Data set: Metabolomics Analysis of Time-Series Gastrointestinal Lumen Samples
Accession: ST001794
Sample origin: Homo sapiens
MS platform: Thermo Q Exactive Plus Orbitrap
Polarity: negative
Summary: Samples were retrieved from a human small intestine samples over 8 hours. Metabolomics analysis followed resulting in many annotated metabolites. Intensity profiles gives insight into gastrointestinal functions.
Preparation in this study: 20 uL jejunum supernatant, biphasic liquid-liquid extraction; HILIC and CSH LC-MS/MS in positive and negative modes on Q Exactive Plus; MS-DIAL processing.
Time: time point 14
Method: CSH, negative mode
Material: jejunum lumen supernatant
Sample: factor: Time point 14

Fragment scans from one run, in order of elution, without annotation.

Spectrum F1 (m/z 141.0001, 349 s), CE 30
83.8377: 1000 / 131.0467: 923

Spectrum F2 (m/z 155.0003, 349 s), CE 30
72.9913: 1000 / 134.5658: 540

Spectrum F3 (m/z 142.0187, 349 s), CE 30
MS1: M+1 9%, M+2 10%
78.6497: 1000 / 78.7739: 916 / 90.0850: 951 / 132.4142: 919

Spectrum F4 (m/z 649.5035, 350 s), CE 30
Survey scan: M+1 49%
84.3748: 605 / 203.0614: 1000 / 216.1125: 658 / 265.7943: 776

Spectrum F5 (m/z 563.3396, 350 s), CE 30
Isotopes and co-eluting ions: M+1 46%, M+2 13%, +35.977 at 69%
493.2615: 1000 / 563.3391: 44

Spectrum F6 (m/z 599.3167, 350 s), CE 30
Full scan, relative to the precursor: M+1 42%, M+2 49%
103.8487: 94 / 358.8909: 94 / 372.8364: 94 / 493.2607: 1000 / 505.9307: 116 / 563.3434: 194

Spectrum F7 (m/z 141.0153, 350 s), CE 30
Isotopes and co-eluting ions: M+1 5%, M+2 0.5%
88.5666: 1000

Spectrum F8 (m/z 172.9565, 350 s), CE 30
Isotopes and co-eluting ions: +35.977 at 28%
154.9458: 1000 / 172.9564: 205

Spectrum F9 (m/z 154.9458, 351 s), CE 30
72.9914: 48 / 117.6993: 10 / 154.9458: 1000

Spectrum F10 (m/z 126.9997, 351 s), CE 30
73.3977: 849 / 103.6658: 797 / 109.7087: 1000 / 123.7141: 759

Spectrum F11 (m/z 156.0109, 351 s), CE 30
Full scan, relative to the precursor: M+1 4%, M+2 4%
78.9721: 12 / 79.9796: 20 / 92.0490: 462 / 156.0109: 1000

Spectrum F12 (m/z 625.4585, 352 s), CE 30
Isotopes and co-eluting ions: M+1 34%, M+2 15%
102.9252: 335 / 197.8169: 734 / 197.8372: 1000 / 304.1933: 501

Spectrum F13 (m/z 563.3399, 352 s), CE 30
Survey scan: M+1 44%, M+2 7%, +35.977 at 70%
282.2517: 39 / 493.2615: 1000 / 563.3374: 41

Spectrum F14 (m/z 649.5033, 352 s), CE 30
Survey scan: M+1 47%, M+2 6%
131.5799: 792 / 538.0445: 877 / 644.9729: 1000

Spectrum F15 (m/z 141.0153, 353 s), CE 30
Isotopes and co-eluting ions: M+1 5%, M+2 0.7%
115.1405: 812 / 119.8666: 1000

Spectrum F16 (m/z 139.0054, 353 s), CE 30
89.4366: 39 / 91.1417: 38 / 96.9584: 1000 / 139.0058: 239

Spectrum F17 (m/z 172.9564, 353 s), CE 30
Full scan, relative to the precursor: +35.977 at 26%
154.9458: 1000 / 172.9564: 217

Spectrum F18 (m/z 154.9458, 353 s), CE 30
72.9915: 46 / 82.0804: 12 / 105.5792: 11 / 128.3028: 10 / 154.9458: 1000

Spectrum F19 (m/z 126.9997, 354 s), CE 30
70.0953: 879 / 73.5556: 1000

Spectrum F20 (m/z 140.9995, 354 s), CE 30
87.6583: 1000 / 131.2654: 946 / 133.9869: 818 / 134.5752: 848

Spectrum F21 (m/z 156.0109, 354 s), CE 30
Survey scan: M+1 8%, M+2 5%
78.9716: 34 / 79.9794: 39 / 92.0490: 477 / 156.0110: 1000

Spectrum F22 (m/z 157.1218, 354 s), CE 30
75.0071: 54 / 93.0524: 103 / 98.9375: 128 / 113.0959: 32 / 113.9247: 652 / 157.1219: 1000

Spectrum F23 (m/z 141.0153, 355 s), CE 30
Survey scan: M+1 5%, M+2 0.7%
121.9354: 899 / 126.8300: 1000 / 139.4617: 903

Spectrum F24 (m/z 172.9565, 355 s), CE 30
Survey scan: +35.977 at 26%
76.9682: 20 / 154.9458: 1000 / 172.9565: 199

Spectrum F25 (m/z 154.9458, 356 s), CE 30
72.9914: 42 / 154.9458: 1000

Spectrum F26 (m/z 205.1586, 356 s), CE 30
205.1359: 19 / 205.1584: 1000

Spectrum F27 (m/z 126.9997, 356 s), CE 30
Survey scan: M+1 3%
92.5299: 877 / 104.4636: 1000

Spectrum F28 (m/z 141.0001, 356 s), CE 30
73.0220: 777 / 74.1005: 718 / 77.0422: 818 / 80.0768: 863 / 83.0207: 747 / 105.0584: 824 / 107.8745: 822 / 108.8667: 876 / 109.9618: 965 / 112.1197: 807 / 119.9486: 747 / 119.9586: 958 / 124.8332: 1000 / 127.8630: 818

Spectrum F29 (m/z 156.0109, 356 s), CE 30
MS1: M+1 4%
78.9717: 14 / 79.9796: 36 / 92.0490: 442 / 156.0109: 1000

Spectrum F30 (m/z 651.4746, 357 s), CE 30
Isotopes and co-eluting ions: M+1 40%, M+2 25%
74.3979: 630 / 82.5960: 610 / 100.5409: 594 / 107.4545: 702 / 201.3344: 1000 / 238.1825: 625 / 480.4312: 698 / 514.7443: 875

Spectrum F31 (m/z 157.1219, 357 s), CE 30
75.0072: 64 / 93.0524: 52 / 98.9377: 223 / 113.9247: 748 / 151.1849: 29 / 157.1218: 1000

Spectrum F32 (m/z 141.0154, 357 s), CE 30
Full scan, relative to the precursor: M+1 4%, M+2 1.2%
74.1449: 967 / 93.5734: 1000

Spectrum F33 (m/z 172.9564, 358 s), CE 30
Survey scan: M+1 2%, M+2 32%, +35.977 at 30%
154.9458: 1000 / 172.9565: 216

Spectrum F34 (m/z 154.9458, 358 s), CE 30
70.9571: 10 / 72.9913: 47 / 73.9418: 9 / 82.8885: 9 / 154.9458: 1000

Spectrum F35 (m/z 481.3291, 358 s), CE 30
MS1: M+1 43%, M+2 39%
91.6142: 798 / 131.3733: 1000 / 391.2363: 985

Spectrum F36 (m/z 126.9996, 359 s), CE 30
76.6169: 1000 / 78.0633: 886 / 81.2984: 977 / 103.1949: 991

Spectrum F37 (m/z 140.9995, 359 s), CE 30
78.3209: 1000

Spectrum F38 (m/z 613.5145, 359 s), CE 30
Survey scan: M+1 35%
106.9419: 628 / 203.0618: 765 / 338.1355: 715 / 481.3003: 1000 / 514.9920: 734 / 549.5406: 810 / 553.5234: 824

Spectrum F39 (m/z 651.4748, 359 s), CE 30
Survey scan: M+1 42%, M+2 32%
70.7117: 566 / 74.4563: 568 / 77.2580: 510 / 80.7854: 559 / 90.9275: 613 / 91.6276: 581 / 99.7578: 524 / 170.8580: 606 / 183.7500: 751 / 304.2131: 1000 / 309.5782: 665

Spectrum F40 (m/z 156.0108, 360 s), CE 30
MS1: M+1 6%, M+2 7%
78.9717: 16 / 79.9795: 36 / 92.0490: 487 / 156.0110: 1000

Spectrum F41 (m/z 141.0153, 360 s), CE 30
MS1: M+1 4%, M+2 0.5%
123.7657: 806 / 125.2767: 865 / 129.4636: 1000

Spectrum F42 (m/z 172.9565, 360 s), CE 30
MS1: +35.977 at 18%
154.9458: 1000 / 172.9564: 202

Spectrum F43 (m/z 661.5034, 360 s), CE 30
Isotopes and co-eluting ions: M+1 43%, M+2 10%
85.8638: 585 / 126.7183: 634 / 203.9485: 1000

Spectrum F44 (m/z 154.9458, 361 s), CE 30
72.9914: 23 / 93.0133: 12 / 137.0596: 13 / 154.9458: 1000

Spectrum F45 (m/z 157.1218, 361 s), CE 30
75.0070: 27 / 93.0522: 30 / 96.9743: 25 / 98.9375: 121 / 113.0953: 46 / 113.9247: 579 / 157.1219: 1000

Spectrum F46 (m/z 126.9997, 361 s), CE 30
102.2739: 1000 / 112.7571: 861 / 120.2839: 938

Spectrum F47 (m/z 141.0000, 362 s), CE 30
87.8629: 902 / 111.7936: 1000

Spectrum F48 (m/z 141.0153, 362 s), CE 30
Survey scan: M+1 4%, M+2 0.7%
98.0081: 1000 / 113.9698: 953 / 141.0184: 996

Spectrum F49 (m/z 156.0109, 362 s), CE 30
78.9716: 34 / 79.9796: 42 / 92.0489: 503 / 156.0109: 1000

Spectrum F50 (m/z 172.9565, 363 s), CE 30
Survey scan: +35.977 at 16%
76.9684: 23 / 154.9458: 1000 / 172.9565: 201

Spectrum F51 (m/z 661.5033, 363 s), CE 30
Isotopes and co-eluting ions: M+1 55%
131.6110: 902 / 369.1827: 921 / 653.4915: 1000

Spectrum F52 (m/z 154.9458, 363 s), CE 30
72.0166: 14 / 72.9913: 27 / 85.3925: 13 / 154.9458: 1000

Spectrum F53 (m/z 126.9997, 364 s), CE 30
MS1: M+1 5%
71.1879: 1000

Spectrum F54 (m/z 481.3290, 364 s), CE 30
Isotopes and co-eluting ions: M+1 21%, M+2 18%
203.0656: 820 / 265.0258: 977 / 304.3573: 851 / 391.2343: 1000

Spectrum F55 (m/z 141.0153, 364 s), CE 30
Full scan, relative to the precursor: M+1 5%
70.5204: 1000 / 71.5841: 917

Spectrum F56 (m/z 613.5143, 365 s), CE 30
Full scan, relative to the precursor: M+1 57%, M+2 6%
248.2639: 517 / 291.9994: 512 / 423.7433: 592 / 481.2980: 1000

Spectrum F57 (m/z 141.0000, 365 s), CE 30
74.7498: 843 / 76.6280: 1000

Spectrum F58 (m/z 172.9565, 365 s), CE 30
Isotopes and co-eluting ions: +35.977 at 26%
154.9458: 1000 / 172.9565: 202

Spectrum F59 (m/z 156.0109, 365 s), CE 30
78.9716: 16 / 79.9794: 39 / 92.0490: 450 / 156.0110: 1000

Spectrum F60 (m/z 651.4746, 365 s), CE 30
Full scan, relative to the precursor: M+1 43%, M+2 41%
71.6314: 471 / 83.1774: 487 / 111.6272: 591 / 178.6940: 413 / 201.3320: 1000 / 293.8010: 482 / 411.9842: 534

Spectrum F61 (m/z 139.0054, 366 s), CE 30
86.6549: 50 / 89.8174: 41 / 96.9585: 1000 / 123.0682: 47 / 139.0054: 271

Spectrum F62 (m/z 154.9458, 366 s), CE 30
72.9914: 21 / 154.9459: 1000

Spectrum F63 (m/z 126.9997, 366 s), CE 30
70.3053: 1000 / 73.0105: 904 / 78.4573: 903 / 112.5452: 955

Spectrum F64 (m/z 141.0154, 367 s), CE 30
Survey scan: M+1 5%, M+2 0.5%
72.8769: 758 / 89.9668: 868 / 91.9060: 614 / 99.0042: 807 / 99.9892: 700 / 101.9890: 781 / 104.9377: 846 / 117.1028: 1000 / 120.1482: 759 / 120.9722: 723 / 124.1351: 928 / 130.0247: 720 / 131.9060: 700 / 137.0909: 812

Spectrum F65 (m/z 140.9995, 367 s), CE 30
81.0071: 897 / 87.9822: 1000 / 104.6436: 997 / 111.2123: 865

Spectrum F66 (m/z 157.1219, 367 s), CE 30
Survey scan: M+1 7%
75.0071: 52 / 89.0224: 27 / 93.0521: 43 / 96.9745: 24 / 98.9373: 127 / 113.0952: 40 / 113.9247: 537 / 150.8366: 20 / 157.1218: 1000

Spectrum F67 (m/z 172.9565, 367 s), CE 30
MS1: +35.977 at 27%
154.9458: 1000 / 172.9565: 200

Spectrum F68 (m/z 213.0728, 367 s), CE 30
92.0489: 156 / 93.0523: 201 / 136.0421: 171 / 137.0459: 97 / 140.9998: 154 / 142.0036: 215 / 147.0994: 454 / 148.1121: 76 / 149.1150: 1000 / 156.0108: 104 / 157.0145: 138

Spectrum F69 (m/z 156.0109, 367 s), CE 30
78.9717: 16 / 79.9795: 31 / 92.0490: 471 / 156.0109: 1000

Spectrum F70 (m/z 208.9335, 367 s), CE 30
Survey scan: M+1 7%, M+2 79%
75.9189: 139 / 126.9999: 1000 / 154.9452: 140 / 172.9564: 269 / 203.0602: 183

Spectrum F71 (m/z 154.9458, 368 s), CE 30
72.9915: 51 / 75.2702: 10 / 132.4545: 12 / 154.9458: 1000

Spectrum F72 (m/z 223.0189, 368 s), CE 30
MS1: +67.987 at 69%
115.9286: 58 / 116.9706: 75 / 141.0154: 1000 / 141.0509: 64 / 150.0366: 67 / 200.8275: 65

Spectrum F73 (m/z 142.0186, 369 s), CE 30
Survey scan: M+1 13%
75.6595: 858 / 102.3048: 890 / 106.3810: 1000 / 108.0632: 892

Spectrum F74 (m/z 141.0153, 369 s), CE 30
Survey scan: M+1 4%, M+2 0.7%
72.6132: 934 / 98.1032: 1000

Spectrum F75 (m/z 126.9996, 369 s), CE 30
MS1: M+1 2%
106.0700: 898 / 115.8616: 1000

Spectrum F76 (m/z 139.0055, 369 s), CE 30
70.0147: 47 / 85.8664: 45 / 96.9585: 1000 / 139.0054: 358

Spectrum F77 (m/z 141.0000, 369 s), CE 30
75.8500: 887 / 95.1672: 944 / 118.7785: 946 / 123.3648: 1000 / 125.5953: 966

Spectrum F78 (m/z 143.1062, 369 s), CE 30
84.0444: 546 / 143.1071: 1000

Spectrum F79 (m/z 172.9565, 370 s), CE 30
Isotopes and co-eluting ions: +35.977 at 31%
76.9684: 20 / 154.9458: 1000 / 172.9564: 207

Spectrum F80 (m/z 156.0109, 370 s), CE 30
78.9719: 32 / 79.9793: 17 / 92.0490: 462 / 156.0110: 1000

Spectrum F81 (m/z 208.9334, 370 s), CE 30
126.9999: 1000 / 161.0722: 180 / 172.9567: 338 / 203.0540: 216

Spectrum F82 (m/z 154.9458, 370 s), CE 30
72.9916: 60 / 82.1781: 12 / 154.9458: 1000

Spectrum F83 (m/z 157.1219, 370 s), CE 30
75.0071: 61 / 78.0139: 25 / 93.0522: 55 / 96.9748: 27 / 98.9377: 161 / 113.0954: 36 / 113.9246: 664 / 157.1219: 1000

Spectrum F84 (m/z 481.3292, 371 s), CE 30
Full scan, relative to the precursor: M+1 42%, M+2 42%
79.9290: 546 / 80.0314: 599 / 99.9571: 572 / 143.0339: 529 / 162.8809: 584 / 201.2279: 1000 / 276.8481: 645 / 391.2347: 812

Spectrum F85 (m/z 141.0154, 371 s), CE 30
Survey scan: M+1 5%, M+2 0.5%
79.9582: 667 / 81.9886: 889 / 87.8816: 739 / 92.0396: 774 / 94.0086: 813 / 95.0492: 920 / 102.8580: 738 / 106.8635: 782 / 114.1516: 818 / 136.0517: 1000

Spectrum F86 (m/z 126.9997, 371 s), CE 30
80.2749: 683 / 81.1084: 1000 / 89.3721: 645 / 91.1509: 674 / 97.9053: 643 / 104.5557: 791

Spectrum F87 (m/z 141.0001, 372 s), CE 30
85.5581: 1000 / 85.5648: 699 / 132.7397: 993

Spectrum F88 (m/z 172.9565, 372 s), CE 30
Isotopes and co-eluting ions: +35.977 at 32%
76.9683: 23 / 154.9458: 1000 / 172.9565: 205

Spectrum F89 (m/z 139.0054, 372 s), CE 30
78.0887: 44 / 96.9586: 1000 / 106.8709: 46 / 139.0053: 242

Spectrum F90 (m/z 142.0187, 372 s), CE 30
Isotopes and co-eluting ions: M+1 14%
99.8468: 1000

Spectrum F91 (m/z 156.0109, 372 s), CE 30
78.9718: 20 / 79.9795: 33 / 92.0490: 447 / 156.0110: 1000
